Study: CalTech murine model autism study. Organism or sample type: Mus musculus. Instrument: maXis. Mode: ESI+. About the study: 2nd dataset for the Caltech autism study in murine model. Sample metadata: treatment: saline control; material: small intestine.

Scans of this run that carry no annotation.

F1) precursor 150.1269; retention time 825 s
m/z (Th) | Relative
150.1281 | 100.0
136.1048 | 5.6
135.1031 | 5.6
121.9556 | 5.3
111.1451 | 7.1
109.1051 | 7.5
94.0624 | 6.8
91.0556 | 6.5
88.0745 | 7.5
82.9451 | 5.6
80.9489 | 5.9

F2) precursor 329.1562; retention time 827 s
m/z (Th) | Relative
329.1555 | 100.0
327.2804 | 18.9
287.8929 | 8.8
286.9077 | 19.5
281.9010 | 16.5
251.9134 | 8.8
235.9037 | 13.1
212.8796 | 12.5
203.1060 | 8.4
158.9624 | 10.1
115.9099 | 10.1
101.0713 | 9.8
90.9767 | 13.1
80.9503 | 8.1

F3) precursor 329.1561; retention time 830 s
m/z (Th) | Relative
329.1585 | 100.0
299.7285 | 8.1
283.1574 | 11.2
271.1869 | 7.1
266.9639 | 7.5
265.8701 | 6.8
263.8900 | 22.7
245.8763 | 7.1
222.8619 | 13.0
189.0086 | 7.1
161.0162 | 7.1
158.9614 | 12.7
118.9589 | 7.1
90.9774 | 19.3

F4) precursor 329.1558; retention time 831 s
m/z (Th) | Relative
329.1538 | 100.0
327.2643 | 14.8
327.2155 | 15.2
327.1901 | 10.2
305.9694 | 9.4
289.0780 | 9.0
283.1499 | 9.0
281.9025 | 22.5
264.8908 | 16.8
263.8869 | 54.9
258.8858 | 10.7
247.8704 | 9.4
90.9747 | 12.3
81.0679 | 9.0

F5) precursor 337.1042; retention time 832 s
m/z (Th) | Relative
337.1020 | 100.0
335.2272 | 11.0
333.3174 | 5.9
319.2817 | 18.4
319.2481 | 5.9
285.0686 | 9.0
277.1832 | 7.1
263.9731 | 6.7
219.8871 | 7.5
184.8896 | 5.9
123.1174 | 7.5
90.9788 | 9.8
80.9516 | 7.1

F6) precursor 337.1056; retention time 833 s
m/z (Th) | Relative
337.1047 | 100.0
335.1912 | 11.2
278.8141 | 9.0
275.1674 | 9.0
252.1426 | 10.1
249.1799 | 6.5
237.0800 | 11.2
226.2136 | 6.8
191.0263 | 7.9
188.9261 | 9.7
163.9119 | 10.4
163.0722 | 6.1
99.0784 | 11.2
82.9445 | 11.9

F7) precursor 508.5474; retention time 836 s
m/z (Th) | Relative
508.5462 | 100.0
506.5324 | 5.2
505.2972 | 1.5
469.2057 | 1.7
394.9339 | 1.3
379.8034 | 1.3
354.3786 | 1.5
339.2979 | 2.0
301.1426 | 1.4
285.2988 | 1.8
284.2958 | 3.4
256.2669 | 5.9
228.2322 | 1.9
200.1018 | 1.8

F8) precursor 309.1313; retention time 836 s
m/z (Th) | Relative
309.1325 | 100.0
305.9836 | 13.8
291.1544 | 9.4
265.1474 | 17.7
249.0951 | 19.2
242.0447 | 10.3
214.9701 | 13.3
214.8751 | 8.9
162.9986 | 11.3
155.1084 | 9.4
140.9568 | 12.3
140.0714 | 10.8
138.9113 | 16.3
132.9960 | 12.8

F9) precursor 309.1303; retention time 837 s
m/z (Th) | Relative
309.1313 | 100.0
307.0897 | 7.8
297.1911 | 12.4
274.0673 | 9.2
252.9744 | 6.7
226.2156 | 6.4
226.1413 | 8.2
174.9808 | 10.3
174.0303 | 7.8
155.0613 | 8.2
142.9053 | 8.5
140.9064 | 7.1
103.0767 | 11.3
80.9505 | 7.8

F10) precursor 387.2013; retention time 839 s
m/z (Th) | Relative
385.3011 | 52.6
385.2526 | 100.0
384.9379 | 13.2
379.0158 | 17.4
341.1894 | 35.8
325.7016 | 12.6
322.9967 | 13.2
315.2097 | 16.3
284.1502 | 12.6
269.0992 | 17.4
216.9179 | 20.0
158.9894 | 11.6
151.0321 | 12.1
137.1077 | 11.0

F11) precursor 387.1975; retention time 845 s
m/z (Th) | Relative
387.1985 | 100.0
385.2856 | 28.2
385.2566 | 31.7
385.2099 | 16.2
355.9867 | 7.1
341.2183 | 9.6
341.1821 | 9.6
325.2061 | 8.1
218.9263 | 14.0
216.9188 | 19.3
157.0169 | 6.6
131.9190 | 8.9
90.9790 | 11.7
80.9493 | 10.7

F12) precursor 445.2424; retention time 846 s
m/z (Th) | Relative
445.2427 | 100.0
443.3434 | 12.7
443.3047 | 16.8
442.3293 | 8.6
402.7588 | 5.3
399.2266 | 6.2
397.2566 | 5.0
374.8367 | 4.8
341.1854 | 5.9
275.1609 | 5.7
226.9610 | 5.0
133.9767 | 4.8
107.9664 | 6.6
80.9477 | 12.8

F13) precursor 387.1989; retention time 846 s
m/z (Th) | Relative
387.2010 | 100.0
385.2927 | 9.9
385.2578 | 45.1
362.9790 | 3.7
342.2006 | 6.5
341.1910 | 7.8
322.1632 | 4.8
303.8300 | 3.8
218.9218 | 8.1
216.9216 | 3.3
171.0196 | 4.1
168.0743 | 6.2
82.9505 | 5.4
80.9441 | 4.1

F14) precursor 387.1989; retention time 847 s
m/z (Th) | Relative
387.1995 | 100.0
385.2983 | 14.3
385.2517 | 41.5
346.9809 | 4.5
342.1891 | 5.6
341.1967 | 5.0
341.1533 | 4.1
336.1970 | 5.4
323.9651 | 9.7
313.1600 | 4.1
250.8176 | 4.8
229.7765 | 4.8
216.9309 | 8.3
125.0228 | 7.0

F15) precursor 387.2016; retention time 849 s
m/z (Th) | Relative
387.1988 | 100.0
385.2599 | 47.6
385.1673 | 5.6
384.6957 | 7.9
346.9802 | 5.1
341.3445 | 4.7
341.1769 | 7.9
339.3397 | 4.9
331.0125 | 8.6
325.0711 | 4.2
317.1725 | 4.0
219.1127 | 4.7
219.0567 | 5.6
82.9453 | 4.4

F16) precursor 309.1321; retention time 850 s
m/z (Th) | Relative
309.1324 | 100.0
307.1894 | 20.3
270.2604 | 12.3
269.3060 | 11.5
258.0592 | 18.9
250.2571 | 8.8
242.9181 | 12.8
169.1462 | 8.4
163.1515 | 9.7
133.9287 | 8.4
106.0732 | 10.1
90.9638 | 17.2
83.0857 | 10.1
82.9421 | 8.8

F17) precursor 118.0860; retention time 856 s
m/z (Th) | Relative
118.0872 | 100.0
115.9609 | 10.1

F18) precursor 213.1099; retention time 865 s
m/z (Th) | Relative
213.1086 | 100.0
130.0848 | 38.1
114.0598 | 9.9

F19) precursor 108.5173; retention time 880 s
m/z (Th) | Relative
106.0149 | 82.1
101.0109 | 69.6
100.0098 | 41.1
97.1035 | 39.3
97.0109 | 100.0
88.0041 | 41.1

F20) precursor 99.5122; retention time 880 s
m/z (Th) | Relative
98.0062 | 17.5
97.0086 | 100.0
92.9472 | 7.4
89.0980 | 4.9
89.0021 | 11.5
88.0048 | 40.0

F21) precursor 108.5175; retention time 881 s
m/z (Th) | Relative
107.0157 | 22.2
106.0145 | 29.6
105.0119 | 10.6
98.0137 | 100.0
97.1143 | 9.4
97.0101 | 21.2
96.0085 | 36.8
89.9494 | 3.7
89.0061 | 7.7
88.0059 | 12.1
87.0048 | 57.0
77.9999 | 7.7

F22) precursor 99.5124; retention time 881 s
m/z (Th) | Relative
98.0078 | 12.7
97.0092 | 100.0
96.0093 | 11.7
92.9445 | 3.8
89.0035 | 7.5
88.0034 | 26.7
87.9834 | 3.1
87.0046 | 14.2
84.0474 | 2.3
79.0001 | 2.6

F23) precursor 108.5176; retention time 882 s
m/z (Th) | Relative
107.0172 | 13.4
106.0127 | 13.9
98.0139 | 65.6
97.0885 | 8.1
97.0096 | 14.8
96.0088 | 96.7
95.0113 | 17.6
89.0090 | 10.5
88.0070 | 9.1
87.0046 | 100.0
86.0059 | 16.2
85.9266 | 5.8
80.9412 | 6.2
77.9989 | 21.3

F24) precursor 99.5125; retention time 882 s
m/z (Th) | Relative
98.0081 | 10.5
97.0096 | 100.0
96.0101 | 40.4
92.9493 | 3.1
90.9476 | 4.8
90.8865 | 2.3
89.0026 | 4.2
88.0046 | 37.2
87.0044 | 20.6
79.0640 | 3.0
78.9994 | 5.2
77.9998 | 4.3
76.9304 | 4.7
74.9373 | 2.2

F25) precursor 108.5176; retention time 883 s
m/z (Th) | Relative
105.0150 | 15.1
104.0203 | 5.6
100.0103 | 4.8
99.9522 | 5.3
99.0148 | 10.4
98.8856 | 3.1
98.0134 | 53.8
97.0087 | 3.1
96.0097 | 100.0
95.0143 | 5.9
90.9484 | 4.5
87.1131 | 3.1
87.0044 | 96.2
86.0068 | 24.0

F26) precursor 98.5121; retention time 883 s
m/z (Th) | Relative
97.0098 | 90.3
96.0093 | 85.8
95.0127 | 16.6
91.9459 | 5.7
90.9484 | 11.1
89.0107 | 8.0
88.0040 | 14.9
87.0040 | 100.0

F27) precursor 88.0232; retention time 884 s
m/z (Th) | Relative
86.0887 | 29.3
86.0070 | 100.0
85.0080 | 24.5

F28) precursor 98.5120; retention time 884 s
m/z (Th) | Relative
97.0092 | 38.3
96.0094 | 100.0
90.9483 | 8.7
88.0240 | 9.8
88.0067 | 12.6
87.0045 | 85.4
86.9740 | 3.6
77.9991 | 14.6
74.9526 | 3.5

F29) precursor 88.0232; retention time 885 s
m/z (Th) | Relative
86.0047 | 100.0

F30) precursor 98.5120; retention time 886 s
m/z (Th) | Relative
97.0099 | 13.1
96.0095 | 98.5
92.9501 | 3.1
91.9549 | 2.6
90.9499 | 7.7
90.0058 | 2.7
88.0933 | 3.7
88.0204 | 4.7
88.0043 | 4.9
87.0968 | 2.7
87.0038 | 100.0
86.0076 | 9.0
77.9417 | 2.6

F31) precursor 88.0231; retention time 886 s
m/z (Th) | Relative
86.0068 | 80.4
85.8691 | 49.0
77.9981 | 100.0

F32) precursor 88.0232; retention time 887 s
m/z (Th) | Relative
88.0220 | 6.4
86.0061 | 100.0
85.9243 | 16.1
85.0045 | 10.0
84.0019 | 12.2
82.9959 | 11.6
77.9981 | 41.5

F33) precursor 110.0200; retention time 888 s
m/z (Th) | Relative
108.0204 | 5.0
106.0140 | 2.8
105.0147 | 7.7
99.9472 | 2.5
99.0135 | 29.3
98.0143 | 13.2
97.0092 | 4.9
96.0096 | 77.2
95.0110 | 3.1
90.9452 | 2.6
88.0050 | 3.4
87.0041 | 100.0
86.0051 | 3.4
77.9987 | 7.3

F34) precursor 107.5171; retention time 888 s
m/z (Th) | Relative
104.0097 | 15.1
98.0142 | 51.3
97.9478 | 8.5
97.0081 | 9.5
96.0103 | 39.7
95.0128 | 50.2
93.0204 | 17.6
90.9485 | 13.1
88.9531 | 15.6
87.0041 | 27.1
86.0092 | 100.0

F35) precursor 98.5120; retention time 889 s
m/z (Th) | Relative
97.0107 | 4.3
96.0089 | 100.0
95.0102 | 7.1
90.9476 | 8.1
88.0079 | 2.5
87.0044 | 85.3
86.0063 | 9.5
77.9970 | 3.3

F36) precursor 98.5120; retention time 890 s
m/z (Th) | Relative
97.0093 | 2.1
96.0094 | 100.0
95.0112 | 8.4
90.9482 | 4.6
87.0039 | 82.6
86.0052 | 8.0
78.0000 | 4.5

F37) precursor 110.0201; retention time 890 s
m/z (Th) | Relative
110.0199 | 4.9
108.0170 | 5.5
106.0141 | 2.5
105.0148 | 7.7
99.9474 | 3.5
99.0131 | 28.3
98.0136 | 13.1
97.0101 | 6.4
96.0093 | 80.0
95.0107 | 5.4
90.9478 | 4.2
87.0042 | 100.0
86.0063 | 7.0
77.9991 | 6.4

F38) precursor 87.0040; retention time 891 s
m/z (Th) | Relative
87.0037 | 100.0
80.0616 | 17.3

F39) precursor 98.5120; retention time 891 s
m/z (Th) | Relative
97.0110 | 4.9
96.0097 | 93.9
95.0113 | 8.3
90.9465 | 3.4
88.0026 | 3.3
87.0040 | 100.0
86.0061 | 7.1
77.9983 | 3.0

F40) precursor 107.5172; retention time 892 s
m/z (Th) | Relative
104.0240 | 25.0
97.9540 | 15.5
96.0098 | 33.5
95.0118 | 46.5
93.0210 | 33.0
88.9505 | 15.0
88.9334 | 11.5
87.8714 | 13.5
87.0029 | 14.0
86.1049 | 15.0
86.0070 | 100.0
82.9825 | 9.5
75.0114 | 17.5

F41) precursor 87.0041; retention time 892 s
m/z (Th) | Relative
87.0028 | 100.0
82.9749 | 17.1
74.9383 | 14.1

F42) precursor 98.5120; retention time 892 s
m/z (Th) | Relative
97.0098 | 4.1
96.0091 | 100.0
95.0110 | 7.3
90.9465 | 3.1
87.0046 | 93.0
86.0068 | 4.2
78.0013 | 6.8

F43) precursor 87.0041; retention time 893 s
m/z (Th) | Relative
87.0061 | 100.0
77.9992 | 29.6

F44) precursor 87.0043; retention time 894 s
m/z (Th) | Relative
87.0045 | 100.0
82.9774 | 90.0
78.0008 | 100.0
76.9990 | 100.0

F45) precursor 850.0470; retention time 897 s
m/z (Th) | Relative
850.0460 | 62.7
808.9982 | 13.9
807.9999 | 100.0
693.9873 | 7.4
675.9813 | 23.2
583.9796 | 5.5
563.9727 | 16.2
543.9592 | 14.9
451.9629 | 6.6
359.9451 | 12.3
328.9563 | 5.5
319.9405 | 9.2
245.9350 | 6.3
227.9258 | 7.0

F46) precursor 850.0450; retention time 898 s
m/z (Th) | Relative
850.0461 | 93.6
809.0104 | 24.4
807.9948 | 100.0
807.8974 | 13.7
676.9838 | 14.7
675.9827 | 33.8
543.9631 | 24.8
523.9421 | 10.8
471.9489 | 12.0
451.9491 | 14.5
431.9478 | 19.7
359.9427 | 14.3
319.9273 | 10.1
245.9335 | 12.6

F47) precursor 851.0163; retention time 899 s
m/z (Th) | Relative
809.0268 | 17.2
808.0032 | 100.0
772.4874 | 7.3
695.9863 | 15.7
675.9753 | 28.8
655.9789 | 15.8
583.9781 | 17.0
563.9644 | 17.6
543.9708 | 15.1
359.9435 | 8.0
328.9616 | 7.4
319.9282 | 6.7
248.9210 | 6.5
245.9314 | 6.5

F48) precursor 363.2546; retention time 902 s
m/z (Th) | Relative
352.1558 | 6.9
343.3185 | 7.2
251.0440 | 9.7
247.1317 | 8.7
167.0414 | 9.2
151.1010 | 10.4
150.0262 | 9.4
149.0244 | 100.0
149.0028 | 9.2
135.1184 | 6.9
121.0273 | 23.8
109.1030 | 8.4
101.1247 | 8.7
79.0539 | 6.9
